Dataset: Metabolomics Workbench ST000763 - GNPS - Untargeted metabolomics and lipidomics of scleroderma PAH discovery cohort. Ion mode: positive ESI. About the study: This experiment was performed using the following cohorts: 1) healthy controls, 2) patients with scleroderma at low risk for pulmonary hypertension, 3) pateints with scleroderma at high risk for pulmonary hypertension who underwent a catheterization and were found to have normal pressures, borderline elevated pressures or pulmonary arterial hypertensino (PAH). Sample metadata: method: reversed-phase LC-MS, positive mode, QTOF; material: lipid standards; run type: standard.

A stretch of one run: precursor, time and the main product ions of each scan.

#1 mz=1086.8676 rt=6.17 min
mz,intensity
184.074,12
556.517,4
680.485,5
717.591,80
717.626,3
718.575,3
739.580,100
740.581,40
741.559,6
1056.894,8
1056.993,6
1086.870,72

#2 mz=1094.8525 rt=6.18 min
mz,intensity
556.502,4
680.509,2
736.572,7
739.549,9
739.585,26
740.573,13
780.575,5
1035.071,5
1055.954,5
1094.847,100

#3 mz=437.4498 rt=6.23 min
mz,intensity
71.086,4
88.111,9
149.024,70
150.026,32
167.035,12
168.039,6
261.146,4
262.150,7
279.158,4
280.159,8
391.282,13
392.289,100
437.449,8

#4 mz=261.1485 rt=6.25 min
mz,intensity
54.987,4
83.000,10
98.975,100
99.979,24
140.001,29
140.999,35
141.040,32
158.996,41
159.036,68
159.996,27
201.068,23

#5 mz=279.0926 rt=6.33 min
mz,intensity
54.987,6
98.976,95
145.017,4
149.022,30
158.996,46
159.033,54
173.049,4
201.045,43
205.085,5
219.019,5
219.054,20
219.084,8
279.092,100

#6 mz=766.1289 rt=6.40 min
mz,intensity
579.537,21
580.539,70
581.542,100

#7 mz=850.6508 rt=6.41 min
mz,intensity
100.113,3
579.534,22
789.485,2
790.495,49
850.652,100

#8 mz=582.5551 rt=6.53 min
mz,intensity
59.063,14
88.111,1
413.263,2
582.549,100

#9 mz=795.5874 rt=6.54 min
mz,intensity
579.534,100
778.555,14

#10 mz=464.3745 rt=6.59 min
mz,intensity
74.098,80
88.113,6
149.023,4
149.046,2
207.042,3
293.148,3
343.019,9
363.207,3
377.197,4
431.095,5
447.113,9
447.353,9
464.375,100

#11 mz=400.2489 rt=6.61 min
mz,intensity
74.097,8
88.114,100
271.150,13
300.168,3
317.161,5
383.258,8
383.283,4
400.248,78

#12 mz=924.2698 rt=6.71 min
mz,intensity
221.086,1
223.063,2
266.998,2
281.050,6
297.083,2
341.017,8
355.069,23
371.100,22
429.087,18
445.119,14
503.106,3
519.135,2
889.227,12
924.266,100

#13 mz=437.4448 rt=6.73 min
mz,intensity
88.114,16
149.024,80
150.027,36
167.032,14
168.034,7
262.163,3
279.160,5
279.168,4
280.160,8
354.214,5
391.274,4
391.297,7
392.288,100
420.315,5

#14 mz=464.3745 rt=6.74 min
mz,intensity
74.098,81
88.116,3
102.128,4
343.014,3
363.159,4
377.231,4
381.207,5
431.093,4
447.108,5
447.131,3
447.336,3
464.374,100

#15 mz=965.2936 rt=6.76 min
mz,intensity
59.063,4
59.068,1
579.552,7
905.471,11
965.288,100

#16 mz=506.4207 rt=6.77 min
mz,intensity
59.066,2
84.081,7
88.114,39
116.142,22
149.020,6
423.211,23
453.217,8
471.234,14
506.423,100

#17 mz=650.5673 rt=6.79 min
mz,intensity
88.113,32
177.066,4
262.256,3
562.392,15
562.411,6
563.405,100
570.469,18
650.569,88

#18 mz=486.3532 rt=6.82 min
mz,intensity
88.113,56
260.015,4
348.890,2
365.992,3
382.011,3
399.244,9
403.171,10
428.156,3
469.379,2
486.354,100

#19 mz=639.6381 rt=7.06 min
mz,intensity
88.113,43
264.270,8
516.517,2
534.524,21
552.535,7
639.640,100

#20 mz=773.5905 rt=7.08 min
mz,intensity
184.073,16
601.516,9
725.509,14
762.598,100
763.612,10
773.592,12

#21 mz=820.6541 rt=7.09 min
mz,intensity
184.072,13
762.600,100
820.655,19

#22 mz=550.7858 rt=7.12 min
mz,intensity
264.263,11
533.527,46
534.509,51
534.527,100

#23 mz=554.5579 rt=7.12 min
mz,intensity
253.271,4
264.269,23
265.272,38
266.276,20
283.282,5
518.521,11
534.528,3
536.532,100

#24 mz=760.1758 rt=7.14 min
mz,intensity
184.066,26
209.074,61
281.058,72
355.063,36
371.105,21
505.105,43
574.512,46
574.550,80
683.437,12
683.464,100
715.458,38
760.171,66

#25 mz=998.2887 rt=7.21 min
mz,intensity
223.068,2
267.003,2
281.053,6
341.016,6
355.070,17
371.102,19
415.037,1
429.089,14
445.119,13
503.107,8
519.137,3
593.168,2
963.250,10
998.287,100

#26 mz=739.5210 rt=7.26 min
mz,intensity
253.250,2
556.513,3
568.192,2
568.220,2
579.540,31
586.222,15
599.178,2
629.267,1
662.462,1
680.475,2
680.505,14
715.464,2
718.003,3
739.528,100

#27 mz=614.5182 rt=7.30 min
mz,intensity
100.113,28
252.985,4
267.001,6
281.015,10
295.030,5
309.047,4
429.231,5
532.343,4
549.327,3
551.312,2
563.345,14
579.373,16
597.390,3
614.517,100

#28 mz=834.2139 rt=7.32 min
mz,intensity
207.033,1
223.063,3
267.001,3
281.051,7
297.080,2
299.059,1
341.017,6
355.070,27
371.101,29
429.087,10
445.120,15
447.102,2
784.580,1
834.219,100

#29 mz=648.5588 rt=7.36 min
mz,intensity
88.114,100
134.112,6
165.089,8
184.074,11
257.102,5
258.175,8
258.243,13
346.308,9
491.290,7
616.533,16
630.585,36
631.356,24
631.448,20
646.450,12

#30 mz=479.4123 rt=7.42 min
mz,intensity
88.113,100
89.117,23

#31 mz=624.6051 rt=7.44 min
mz,intensity
59.063,100
88.113,44
100.111,56
234.201,21

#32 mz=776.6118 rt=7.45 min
mz,intensity
184.075,16
445.205,9
446.200,3
446.214,2
609.256,2
715.464,7
716.463,52
776.610,100

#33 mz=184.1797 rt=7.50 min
mz,intensity
59.065,16
101.107,34
184.181,100

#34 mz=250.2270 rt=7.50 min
mz,intensity
108.078,4
124.089,47
166.136,87
208.179,100
250.230,86

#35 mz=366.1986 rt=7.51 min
mz,intensity
88.115,27
201.047,19
279.093,100
366.195,48

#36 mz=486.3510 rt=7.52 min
mz,intensity
88.112,38
260.014,6
366.025,5
399.268,16
486.356,100

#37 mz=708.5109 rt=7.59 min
mz,intensity
439.200,5
495.266,20
551.328,22
607.389,31
663.452,62
708.509,100

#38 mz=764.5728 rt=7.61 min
mz,intensity
102.129,14
184.074,1
579.532,30
663.456,2
764.570,100

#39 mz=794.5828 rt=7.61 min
mz,intensity
86.100,2
132.138,47
446.995,2
608.555,3
609.567,2
699.233,3
699.265,6
699.279,8
711.297,4
759.356,3
794.581,100

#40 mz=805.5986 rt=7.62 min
mz,intensity
143.154,100
413.263,15
414.267,21
415.275,17
743.455,10
745.475,7
805.599,83

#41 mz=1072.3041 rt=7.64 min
mz,intensity
221.083,1
266.996,1
281.054,5
297.089,1
341.016,3
355.068,14
371.101,15
429.090,10
445.122,10
503.105,4
519.142,2
577.124,2
1037.267,12
1072.306,100

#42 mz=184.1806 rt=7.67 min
mz,intensity
82.999,11
84.083,15
101.108,43
101.952,2
124.937,3
127.081,7
143.022,4
143.057,9
154.062,4
184.179,100

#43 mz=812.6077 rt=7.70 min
mz,intensity
146.984,1
542.185,1
607.563,3
629.547,7
699.256,1
752.381,1
752.411,1
752.430,1
753.537,11
812.609,100

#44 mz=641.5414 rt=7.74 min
mz,intensity
59.063,100
250.174,31
251.179,8
413.264,30
413.286,30

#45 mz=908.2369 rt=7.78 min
mz,intensity
223.060,3
266.997,3
281.051,5
297.079,2
341.015,6
355.069,20
371.102,25
415.035,1
429.091,12
445.121,18
503.096,2
503.120,2
519.132,3
908.237,100

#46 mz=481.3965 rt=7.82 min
mz,intensity
59.065,5
88.113,100
89.118,63
90.117,3
149.047,6
257.000,24
345.933,9
374.931,10
394.238,16
394.246,10
398.277,13
413.269,33
413.294,13
481.390,99

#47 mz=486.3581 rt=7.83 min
mz,intensity
88.112,34
217.964,3
260.008,1
399.253,4
426.149,2
469.315,6
486.358,100

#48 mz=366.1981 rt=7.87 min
mz,intensity
88.113,31
149.022,4
201.044,15
279.092,100
282.169,3
349.187,4
366.201,27

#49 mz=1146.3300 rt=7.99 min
mz,intensity
221.084,1
266.998,1
281.051,3
341.018,3
355.070,14
371.101,13
429.087,12
445.120,9
503.107,4
519.139,2
577.128,1
1095.257,1
1111.287,11
1146.324,100

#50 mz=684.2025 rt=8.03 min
mz,intensity
147.066,2
207.032,3
221.084,5
266.999,3
281.052,3
295.104,1
324.989,1
341.018,21
355.069,13
400.984,2
429.088,30
489.056,1
684.203,100

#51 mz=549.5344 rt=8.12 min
mz,intensity
107.050,19
108.053,5
149.060,37
150.063,12
163.112,5
167.070,18
168.074,7
419.353,25
420.356,75
475.415,15
476.419,100
532.481,17

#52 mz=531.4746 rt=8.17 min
mz,intensity
88.113,8
107.049,21
141.105,7
149.060,42
163.107,12
167.069,11
239.137,9
352.881,8
419.350,100
449.343,9
473.342,9
475.420,94
513.344,6
531.468,65

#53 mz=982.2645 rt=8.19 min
mz,intensity
223.064,1
266.997,3
281.047,5
297.081,2
341.017,6
355.069,20
371.102,20
415.042,1
429.089,8
445.120,14
503.101,2
519.136,3
922.385,1
982.257,100

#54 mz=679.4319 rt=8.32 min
mz,intensity
399.116,5
455.179,14
511.243,100
567.304,37
581.540,4
623.367,38
679.429,89

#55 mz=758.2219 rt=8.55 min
mz,intensity
147.065,2
207.032,1
221.084,4
267.000,1
281.051,17
295.104,1
326.965,2
341.018,8
355.069,6
415.037,5
429.089,9
503.105,14
741.192,1
758.221,100

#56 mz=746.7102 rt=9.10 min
mz,intensity
102.129,21
551.497,2
666.660,1
686.422,1
686.456,1
686.623,1
686.789,2
728.490,1
746.714,100

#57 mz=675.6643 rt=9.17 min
mz,intensity
360.353,30
640.628,100
658.640,3
675.666,11

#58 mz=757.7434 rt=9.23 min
mz,intensity
83.086,1
100.112,27
337.240,10
338.244,8
397.288,2
398.296,1
696.577,2
697.589,26
757.743,100

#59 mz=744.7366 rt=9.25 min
mz,intensity
88.112,93
194.012,4
352.224,6
431.266,8
474.352,4
584.414,10
640.617,21
725.549,11
744.738,100

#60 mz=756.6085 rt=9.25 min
mz,intensity
337.242,21
397.293,2
696.585,34
756.606,100
